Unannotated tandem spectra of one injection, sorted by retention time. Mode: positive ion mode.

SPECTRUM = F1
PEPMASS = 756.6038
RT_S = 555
337.241:17
397.291:2
636.529:1
691.460:1
696.584:34
697.607:1
721.660:1
739.604:1
739.672:3
756.606:100

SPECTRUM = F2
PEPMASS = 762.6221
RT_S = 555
184.073:3
491.408:9
519.443:9
547.470:5
577.520:20
680.621:100
702.607:6
762.628:79

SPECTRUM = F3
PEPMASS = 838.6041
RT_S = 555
313.277:4
419.242:7
521.270:3
523.473:4
547.468:6
549.490:38
551.499:13
564.464:3
565.482:15
567.499:4
577.522:11
593.493:3
653.542:100
680.626:4
761.504:22
773.540:18
778.588:97
791.557:15
803.708:3
821.609:3
821.717:7
835.961:3

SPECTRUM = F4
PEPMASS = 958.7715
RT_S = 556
301.139:27
663.453:4
680.622:100
958.782:68

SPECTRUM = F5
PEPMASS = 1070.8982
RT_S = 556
184.073:4
413.264:89
663.455:4
680.621:100
681.623:3
969.833:6
1010.843:2
1034.944:20

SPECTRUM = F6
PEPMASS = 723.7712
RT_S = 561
88.112:20
361.272:3
364.260:2
426.403:4
495.270:4
603.537:7
607.387:7
608.567:10
618.665:3
625.514:18
636.667:9
663.451:23
687.679:5
688.630:11
688.664:3
688.689:3
705.665:2
705.694:13
706.480:4
706.673:4
706.707:5
723.767:100

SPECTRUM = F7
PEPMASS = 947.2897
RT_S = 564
59.061:3
805.574:1
817.602:1
862.594:1
865.570:1
880.482:1
887.339:1
887.547:1
887.597:1
887.640:1
894.889:1
911.936:1
912.572:1
912.911:1
929.696:2
929.936:1
930.874:1
947.281:100

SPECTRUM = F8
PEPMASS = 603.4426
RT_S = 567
121.100:1
149.133:2
161.127:1
175.147:1
181.080:2
195.097:2
197.080:19
203.180:1
215.178:1
229.198:1
237.109:1
243.216:1
263.131:1
265.251:1
271.241:1
351.315:1
419.378:2
507.359:1
543.202:1
571.411:3
585.440:3
603.438:100

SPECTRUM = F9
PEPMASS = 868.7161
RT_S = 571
425.321:2
523.469:4
549.488:17
551.502:79
553.504:4
565.249:3
577.518:100
578.519:6
579.532:18
595.527:8
683.596:89
781.610:3
803.500:5
808.589:5
810.608:2
833.758:22
835.555:3
850.814:3
851.684:3
851.760:29

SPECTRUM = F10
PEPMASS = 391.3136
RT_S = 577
71.087:3
113.132:3
121.027:2
149.023:100
167.033:14
261.148:2
279.159:8

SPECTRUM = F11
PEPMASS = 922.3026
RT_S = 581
207.030:2
221.084:8
222.084:3
223.085:2
281.055:2
295.101:5
296.103:2
297.102:2
369.126:5
370.125:4
371.119:3
631.562:5
837.676:2
862.607:2
887.751:3
887.787:3
887.812:3
904.817:3
905.294:2
905.809:2
905.844:2
922.311:100

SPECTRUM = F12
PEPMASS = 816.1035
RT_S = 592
184.072:100
313.272:14
413.305:16
534.516:30
543.438:27
545.467:59
547.469:17
549.473:34
549.498:18
549.512:14
551.494:45
551.529:23
630.573:20
631.551:73
631.573:90
715.707:14
742.729:14
756.446:21
756.466:25
758.563:31
797.861:22
799.775:29

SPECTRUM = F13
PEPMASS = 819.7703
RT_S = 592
237.220:4
311.257:3
519.441:4
520.443:7
521.455:4
522.460:7
546.459:2
547.470:73
548.474:100
549.479:2
573.487:3
574.491:7
575.501:4
576.505:10
802.701:14
817.102:2

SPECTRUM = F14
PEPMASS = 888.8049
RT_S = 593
88.112:13
888.798:100

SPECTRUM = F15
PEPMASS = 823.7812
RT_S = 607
522.459:5
523.463:9
524.469:7
547.474:5
548.476:22
549.481:51
550.489:82
551.495:100
552.498:82
576.506:3
577.509:7
578.517:6
806.727:7

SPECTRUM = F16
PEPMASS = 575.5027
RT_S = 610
81.071:1
95.087:1
109.102:1
121.101:1
149.022:12
150.026:4
205.085:8
206.088:5
237.225:1
279.159:15
280.161:16
297.191:1
573.676:1
575.503:100

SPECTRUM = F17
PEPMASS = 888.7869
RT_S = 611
59.063:4
573.489:1
582.838:1
583.838:1
584.846:1
615.896:1
871.746:1
888.788:100

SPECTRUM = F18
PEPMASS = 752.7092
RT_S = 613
88.111:3
361.271:14
364.264:3
389.293:4
389.317:6
392.294:8
479.443:53
481.460:65
493.431:14
495.433:4
507.478:96
509.494:37
521.456:9
535.477:3
535.512:11
549.487:10
611.552:8
703.691:3
717.748:3
735.660:6
735.693:25
752.716:100

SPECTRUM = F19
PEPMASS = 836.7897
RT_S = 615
535.470:12
536.473:39
537.481:39
538.490:10
539.495:8
549.485:27
550.493:56
551.493:60
561.491:16
562.491:53
563.495:94
564.508:88
565.510:100
575.501:7
576.507:22
577.514:39
578.527:9
579.527:10
590.520:6
591.526:6
651.536:8
819.738:13

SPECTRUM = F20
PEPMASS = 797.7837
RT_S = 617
239.237:2
523.471:70
524.474:100
538.491:2
551.503:39
552.506:74
724.698:8
795.208:2

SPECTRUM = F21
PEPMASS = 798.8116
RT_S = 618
523.472:30
524.475:93
525.478:100
551.503:13
552.507:46
553.509:58
659.652:2
725.701:14
796.230:3

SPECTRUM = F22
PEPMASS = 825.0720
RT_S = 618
239.236:2
523.470:6
524.475:14
525.478:13
549.488:31
550.490:86
551.493:100
552.504:63
553.509:64
554.513:5
577.519:3
578.523:11
579.526:16
807.736:4

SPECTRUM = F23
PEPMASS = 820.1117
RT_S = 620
521.441:4
521.466:5
521.494:2
547.475:39
547.518:5
548.458:3
548.508:27
548.552:3
549.490:100
562.529:3
563.544:2
575.508:6
743.624:2
802.761:4
803.721:5

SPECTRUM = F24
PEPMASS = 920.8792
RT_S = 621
88.113:21
89.116:4
613.892:21
614.895:58
615.897:100
616.900:65
854.725:2

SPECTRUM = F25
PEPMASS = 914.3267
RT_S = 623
608.862:8
609.867:57
610.874:63
611.880:54
612.886:36
613.893:17
614.896:2
911.410:1
914.329:100

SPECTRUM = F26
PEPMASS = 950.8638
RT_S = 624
265.252:2
295.243:3
313.254:12
321.258:3
339.280:13
575.502:4
577.520:35
601.519:3
603.536:62
623.502:4
625.520:8
629.553:8
649.520:12
651.537:100
653.552:10
677.552:24
679.569:11
915.783:4
933.793:68
947.783:3

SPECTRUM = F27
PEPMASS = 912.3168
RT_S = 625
287.238:1
313.255:2
563.501:3
565.517:8
591.533:10
606.846:3
607.854:28
608.860:34
609.866:32
610.873:23
611.504:3
611.879:18
612.883:11
613.519:3
613.893:5
625.521:8
627.538:2
639.535:9
641.550:1
653.545:3
895.773:10
912.314:100

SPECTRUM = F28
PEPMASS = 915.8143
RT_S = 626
609.867:3
610.873:29
611.878:100
612.884:92
613.890:57
614.894:10
913.409:3
915.814:16

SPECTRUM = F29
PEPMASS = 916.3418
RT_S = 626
610.872:16
611.878:78
612.884:78
613.890:48
614.896:8
913.406:3
916.338:100

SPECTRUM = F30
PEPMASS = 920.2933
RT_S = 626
612.885:3
613.892:41
614.894:91
615.897:100
616.902:7
917.413:2

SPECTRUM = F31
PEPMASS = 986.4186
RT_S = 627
88.113:12
89.115:1
813.714:1
841.732:1
868.750:2
904.704:1
918.751:1
920.296:1
951.984:1
968.966:1
969.667:1
969.779:1
969.854:1
969.993:4
970.042:1
986.415:100

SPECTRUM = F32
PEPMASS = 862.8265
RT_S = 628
265.252:3
535.471:3
537.490:3
549.488:24
551.505:5
561.488:19
563.502:100
564.508:2
565.520:7
575.503:29
577.519:81
589.519:78
591.534:53
603.536:32
605.546:3
617.548:2
845.761:12
860.026:3

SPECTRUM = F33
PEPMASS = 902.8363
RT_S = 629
315.269:8
316.271:8
551.501:20
552.506:46
553.510:40
577.519:9
578.523:21
579.528:17
581.549:5
600.505:7
601.512:12
602.519:15
603.530:30
604.536:5
605.543:6
627.532:20
628.538:78
629.543:100
630.553:8
631.559:10
867.767:9
885.782:79

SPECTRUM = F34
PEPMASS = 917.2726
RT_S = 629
611.876:9
612.886:100
613.892:62
614.894:6

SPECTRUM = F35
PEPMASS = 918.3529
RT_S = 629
612.886:11
613.892:86
614.897:13
918.353:100

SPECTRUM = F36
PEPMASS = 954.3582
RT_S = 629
316.271:6
575.500:6
576.505:15
577.511:21
578.523:11
579.526:6
603.528:11
604.536:28
605.537:23
607.564:21
608.557:8
653.547:28
654.554:82
655.558:79
680.565:10
681.575:15
682.589:25
683.588:26
919.801:6
936.801:12
937.816:100
954.351:7

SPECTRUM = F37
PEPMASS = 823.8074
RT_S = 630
239.236:2
523.472:4
550.490:3
551.502:100
579.535:4
823.798:27

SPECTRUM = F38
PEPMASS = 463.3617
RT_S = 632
88.111:18
223.060:1
341.021:4
342.016:3
380.203:1
430.083:3
446.114:3
446.142:2
463.364:100

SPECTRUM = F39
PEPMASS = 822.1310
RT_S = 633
521.491:12
522.496:21
523.478:13
535.486:5
535.510:6
536.511:21
547.508:19
548.513:43
549.493:100
550.526:76
551.506:53
561.529:11
562.528:29
563.522:4
564.524:9
575.523:4
576.535:5
577.515:7
577.547:5
804.749:21
805.749:6
805.770:5

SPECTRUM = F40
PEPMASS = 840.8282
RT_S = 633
551.503:27
552.507:5
553.507:2
566.534:5
567.556:53
767.754:2
840.824:100

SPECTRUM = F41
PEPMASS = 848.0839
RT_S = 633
237.223:2
265.251:2
525.506:3
547.456:3
547.497:18
547.541:2
548.518:23
549.487:77
551.506:8
561.525:9
562.521:27
563.514:6
574.481:2
575.503:100
576.533:47
577.516:99
590.551:3
761.600:3
830.761:10
830.831:3
831.755:7
840.791:3

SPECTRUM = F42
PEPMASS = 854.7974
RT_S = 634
549.483:3
550.494:5
551.497:17
552.501:30
553.508:46
554.511:49
555.513:30
577.516:10
578.523:27
579.526:70
580.527:100
581.532:73
582.543:14
583.547:8
599.495:4
781.760:5
837.774:5

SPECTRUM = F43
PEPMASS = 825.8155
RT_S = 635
524.475:1
551.503:25
552.506:38
580.537:1
686.679:1
752.726:5
823.162:1
825.803:100

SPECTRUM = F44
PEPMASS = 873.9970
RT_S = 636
524.502:13
549.438:17
551.518:26
552.542:24
574.493:23
575.502:100
575.538:22
576.520:45
577.510:14
577.537:27
587.527:14
588.515:11
591.540:11
601.518:14
602.541:31
603.521:22
603.543:37
813.735:22
814.542:17
838.723:16
856.775:53
857.920:17

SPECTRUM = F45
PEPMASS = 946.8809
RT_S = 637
88.113:15
577.523:1
601.558:1
609.865:1
610.871:4
611.878:5
612.885:3
613.884:1
641.925:1
642.931:8
643.935:9
644.943:5
645.946:2
845.765:1
864.751:1
888.742:1
946.874:100

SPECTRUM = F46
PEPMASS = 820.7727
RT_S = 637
521.492:31
523.505:11
535.505:31
537.511:3
547.505:50
549.521:97
561.517:31
563.539:12
575.522:12
803.745:22
820.767:100

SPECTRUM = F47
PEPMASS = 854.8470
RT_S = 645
551.504:24
552.507:67
553.510:66
579.534:31
580.537:94
581.540:100
715.714:2
781.764:9
852.093:3

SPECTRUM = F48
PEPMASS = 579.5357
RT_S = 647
301.141:100
579.535:72

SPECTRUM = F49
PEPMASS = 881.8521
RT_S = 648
551.500:6
552.503:8
553.513:7
554.515:4
577.516:9
578.520:42
579.527:89
580.532:100
581.540:65
582.543:51
605.550:8
606.553:33
607.557:68
608.559:64
609.569:7
610.575:7
808.794:4

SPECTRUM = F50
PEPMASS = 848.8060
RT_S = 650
521.493:2
523.505:2
535.506:6
537.523:4
547.503:2
549.522:76
551.537:6
561.521:4
563.536:48
575.537:64
577.538:36
579.532:2
589.547:21
603.537:4
831.776:23
848.799:100

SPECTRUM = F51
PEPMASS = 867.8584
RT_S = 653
253.252:3
578.690:2
579.533:75
580.537:100
581.541:3
865.044:3

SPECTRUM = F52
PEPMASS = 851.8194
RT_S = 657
549.498:1
550.503:2
551.523:6
552.528:11
563.535:5
564.543:8
565.521:1
566.521:2
577.537:10
578.544:20
579.537:1
580.554:2
591.550:1
592.549:2
778.745:2
816.663:1
834.799:4
851.823:100

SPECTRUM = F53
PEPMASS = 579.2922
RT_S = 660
301.141:100
579.290:16

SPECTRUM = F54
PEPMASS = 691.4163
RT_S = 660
301.140:33
413.266:100
691.417:35

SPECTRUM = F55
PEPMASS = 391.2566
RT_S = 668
71.086:3
113.131:2
149.022:100
167.032:13
261.149:2
279.158:8

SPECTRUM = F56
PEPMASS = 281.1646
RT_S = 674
121.028:4
122.031:3
123.033:3
149.022:56
150.026:81
151.027:100
205.085:4
206.089:7
207.090:16
281.166:24

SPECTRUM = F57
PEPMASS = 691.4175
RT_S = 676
301.141:33
413.266:100
691.413:32

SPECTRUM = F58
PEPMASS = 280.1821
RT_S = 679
121.028:5
122.031:4
149.023:100
150.026:99
205.085:6
206.089:15

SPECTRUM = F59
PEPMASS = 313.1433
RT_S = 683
59.066:3
65.039:3
91.054:67
105.027:3
121.029:3
149.023:100
187.030:3
205.084:42
211.000:2
222.126:5
227.991:3
239.067:3
239.078:3
245.227:6
269.026:6
269.040:4
271.179:2
295.257:2
296.191:2
296.208:4
313.145:43

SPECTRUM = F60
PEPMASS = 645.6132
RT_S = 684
59.063:1
109.104:1
366.134:1
367.233:1
368.184:1
389.380:2
415.270:1
459.281:1
460.278:1
525.914:1
567.897:1
583.860:1
610.466:1
627.673:1
628.469:1
645.619:100

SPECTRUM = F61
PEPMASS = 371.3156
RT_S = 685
59.062:22
83.052:4
88.111:10
101.060:19
111.044:30
129.054:77
147.064:22
164.957:13
166.953:14
226.988:6
241.183:12
259.187:27
266.991:17
268.264:8
268.977:64
303.162:7
311.061:5
353.287:8
355.072:11
355.090:5
355.213:5
371.315:100

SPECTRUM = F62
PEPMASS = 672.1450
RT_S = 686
89.059:1
123.116:2
301.138:1
390.378:1
393.299:6
394.303:6
509.464:1
552.500:8
559.060:1
574.465:4
574.494:9
612.379:1
635.599:5
636.127:1
637.152:1
637.396:1
637.463:1
654.485:1
654.691:1
655.460:1
655.506:1
672.146:100

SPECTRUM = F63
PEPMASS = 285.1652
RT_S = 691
80.945:2
88.114:5
102.090:2
116.960:1
125.066:2
127.086:1
142.082:4
155.030:20
156.104:2
165.011:5
173.046:2
181.015:11
201.118:5
224.963:2
225.048:2
226.995:43
227.044:2
229.101:7
229.117:1
241.066:5
243.142:2
285.167:100

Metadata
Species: Mus musculus
Study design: Macrophages from wild type and RAGE knockout mice were left untreated or exposed to BSA control, palmitate plus oleate, or conditioned media from adipocytes treated with BSA or palmitate plus oleate. The study examines how fatty acids and genotype affect macrophage lipid levels, with 4 replicates per group.
Method: QTOF positive mode
Material: macrophages
Treatment: adipocyte conditioned medium, BSA
Genotype: RAGE knockout
Dataset: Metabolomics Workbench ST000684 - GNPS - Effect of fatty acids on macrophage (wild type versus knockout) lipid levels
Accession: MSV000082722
